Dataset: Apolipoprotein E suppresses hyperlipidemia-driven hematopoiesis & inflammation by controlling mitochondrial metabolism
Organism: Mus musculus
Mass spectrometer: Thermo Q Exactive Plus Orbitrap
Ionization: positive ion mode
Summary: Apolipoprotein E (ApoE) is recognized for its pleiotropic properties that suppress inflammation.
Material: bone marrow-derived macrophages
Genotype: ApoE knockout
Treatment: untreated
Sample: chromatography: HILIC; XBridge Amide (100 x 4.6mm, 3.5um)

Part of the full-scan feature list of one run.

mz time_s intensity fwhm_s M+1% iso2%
85.0277 510 1.5e5 10 - -
267.1269 510 1.1e5 17 - -
283.1220 510 1.1e5 13 - -
121.0647 510 9.7e4 17 - -
187.1262 510 9.7e4 66 - -
97.0760 510 9.1e4 86 - -
301.1865 510 9.0e4 13 - -
238.1070 510 8.1e4 8 - -
84.0573 510 8.0e4 50 - -
182.0944 510 7.6e4 12 - -
294.1720 510 6.9e4 30 - -
395.1947 510 6.8e4 12 - -
129.1385 510 6.6e4 17 - -
218.0334 510 6.0e4 22 - -
204.1308 512 9.0e5 13 - -
279.0629 512 2.1e5 17 - -
182.0881 512 2.1e5 18 - -
245.1492 512 1.8e5 14 - -
257.0807 512 1.8e5 14 - -
204.1441 512 1.6e5 8 - -
118.0957 512 1.6e5 12 - -
168.0627 512 1.5e5 12 - -
204.1045 512 1.4e5 12 - -
204.0911 512 1.4e5 12 - -
346.3307 512 1.1e5 47 - -
184.0367 512 1.0e5 15 - -
262.0379 512 9.9e4 12 - -
96.0807 512 9.7e4 15 - -
386.1231 512 9.5e4 13 - -
299.0886 512 8.8e4 10 - -
66.2768 512 8.2e4 17 - -
297.1093 512 8.0e4 10 - -
77.0709 512 7.8e4 59 - -
283.1147 512 7.2e4 10 - -
147.1683 512 6.3e4 15 - -
87.0997 512 5.7e4 10 - -
118.0822 514 9.5e5 17 - -
261.0482 514 4.8e5 15 - -
335.1055 514 2.8e5 15 - -
241.1031 514 2.6e5 15 - -
